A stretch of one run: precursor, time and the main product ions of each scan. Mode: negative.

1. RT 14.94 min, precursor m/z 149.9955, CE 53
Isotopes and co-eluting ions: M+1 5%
strong (>30%): 69.6557 69.8368 96.9066 107.3474 116.7412 149.9963

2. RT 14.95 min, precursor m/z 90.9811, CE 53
strong (>30%): 54.2750 59.3470 59.7074 61.3356 61.9944 70.1144 70.1457 73.8111 83.3773

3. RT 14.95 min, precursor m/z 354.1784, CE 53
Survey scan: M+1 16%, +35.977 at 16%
strong (>30%): 63.8097 71.2629 89.8007 133.2657 195.1269

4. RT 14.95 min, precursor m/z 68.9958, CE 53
strong (>30%): 50.9183 57.9779 58.2343

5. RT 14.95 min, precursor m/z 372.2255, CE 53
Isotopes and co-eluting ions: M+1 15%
strong (>30%): 56.9963 57.0493 57.9321 73.0411 76.0280 91.9932 139.8230 152.8693 179.8694 278.2778 324.7258 372.2307

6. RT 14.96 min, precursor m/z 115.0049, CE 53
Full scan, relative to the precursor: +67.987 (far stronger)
strong (>30%): 62.8070 75.0901 81.2738 86.1741

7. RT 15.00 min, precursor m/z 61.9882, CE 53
strong (>30%): 61.9883

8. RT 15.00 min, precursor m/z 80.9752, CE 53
strong (>30%): 58.8965 63.5317 63.6963 66.2154 71.2812 79.1721

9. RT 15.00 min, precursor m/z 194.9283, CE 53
strong (>30%): 96.9611
medium (5-30%): 75.0091 79.9577

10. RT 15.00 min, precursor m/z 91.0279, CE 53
strong (>30%): 76.9936

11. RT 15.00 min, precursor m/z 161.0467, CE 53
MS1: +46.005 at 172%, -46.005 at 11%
strong (>30%): 50.5263 54.8747 56.5615 84.8753 99.2083 106.5022 115.7176 121.8047 125.8383

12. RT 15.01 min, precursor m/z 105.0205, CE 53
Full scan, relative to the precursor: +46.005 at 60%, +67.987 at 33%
strong (>30%): 59.0138
medium (5-30%): 51.1626 53.9972 56.2901 59.5575

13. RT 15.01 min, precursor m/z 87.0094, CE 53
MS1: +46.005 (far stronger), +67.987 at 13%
strong (>30%): 53.5894 60.1463 63.2634 84.8347

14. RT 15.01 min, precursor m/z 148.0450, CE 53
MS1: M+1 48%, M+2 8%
strong (>30%): 65.4805 68.3919 74.8426 78.4509 91.9902 107.1743 123.1017

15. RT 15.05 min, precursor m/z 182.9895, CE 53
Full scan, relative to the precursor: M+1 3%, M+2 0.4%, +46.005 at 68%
strong (>30%): 68.9958
medium (5-30%): 112.9871

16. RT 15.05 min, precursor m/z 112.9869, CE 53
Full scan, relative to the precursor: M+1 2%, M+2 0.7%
strong (>30%): 68.9959
weak (<5%): 112.9870

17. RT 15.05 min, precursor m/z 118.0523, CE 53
strong (>30%): 72.0095 74.0253 118.0527
medium (5-30%): 66.0041

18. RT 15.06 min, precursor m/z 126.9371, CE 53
strong (>30%): 82.9466 91.9906
medium (5-30%): 82.9511 88.2697 97.7495

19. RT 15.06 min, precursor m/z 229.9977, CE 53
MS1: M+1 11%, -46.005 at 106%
strong (>30%): 68.9957
medium (5-30%): 69.9992 84.8897 112.9869 113.9903 130.9967 132.8592 183.9925 204.0739 219.0274

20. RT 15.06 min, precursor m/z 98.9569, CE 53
strong (>30%): 81.9537 98.9570
weak (<5%): 81.9617 82.9133

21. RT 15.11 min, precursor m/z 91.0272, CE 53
strong (>30%): 51.7427 55.9987 56.7143 57.7737 61.4730 72.9861 85.3697

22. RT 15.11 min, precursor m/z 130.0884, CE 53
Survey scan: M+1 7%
strong (>30%): 60.1592 61.9886 69.4179 85.1855 88.0408 91.9926 111.4669 117.1911

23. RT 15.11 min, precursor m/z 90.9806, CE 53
strong (>30%): 51.4814 60.5035 62.3178 69.5741 72.6591

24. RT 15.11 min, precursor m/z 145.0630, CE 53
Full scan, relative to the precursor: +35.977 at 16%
strong (>30%): 52.3784 54.4632 58.3535 69.4317 71.4213 72.1897 80.7571 91.9941 96.5952 125.6996

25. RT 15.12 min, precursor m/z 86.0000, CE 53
strong (>30%): 86.0003
medium (5-30%): 54.1893 62.4003

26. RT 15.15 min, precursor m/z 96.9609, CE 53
strong (>30%): 79.9578 96.9611
weak (<5%): 78.9594

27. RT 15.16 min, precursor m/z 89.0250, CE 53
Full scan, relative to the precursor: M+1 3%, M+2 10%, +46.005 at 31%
strong (>30%): 89.0252
weak (<5%): 57.3105 71.0142 87.0094

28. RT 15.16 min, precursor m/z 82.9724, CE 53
strong (>30%): 56.8040 63.5069 67.1462

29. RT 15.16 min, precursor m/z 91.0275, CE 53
strong (>30%): 63.8982

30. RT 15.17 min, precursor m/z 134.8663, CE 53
strong (>30%): 65.0144 92.0261 134.8667
medium (5-30%): 66.0101 75.0093 89.0255

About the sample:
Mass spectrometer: Thermo Q Exactive Orbitrap
Run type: pooled QC
Sample: chromatography: HILIC; Merck SeQuant ZIC-HILIC (150 x 2.1 mm, 5 µm); sample source: Quality Control; material: Duodenum; treatment group: Quality Control
Title: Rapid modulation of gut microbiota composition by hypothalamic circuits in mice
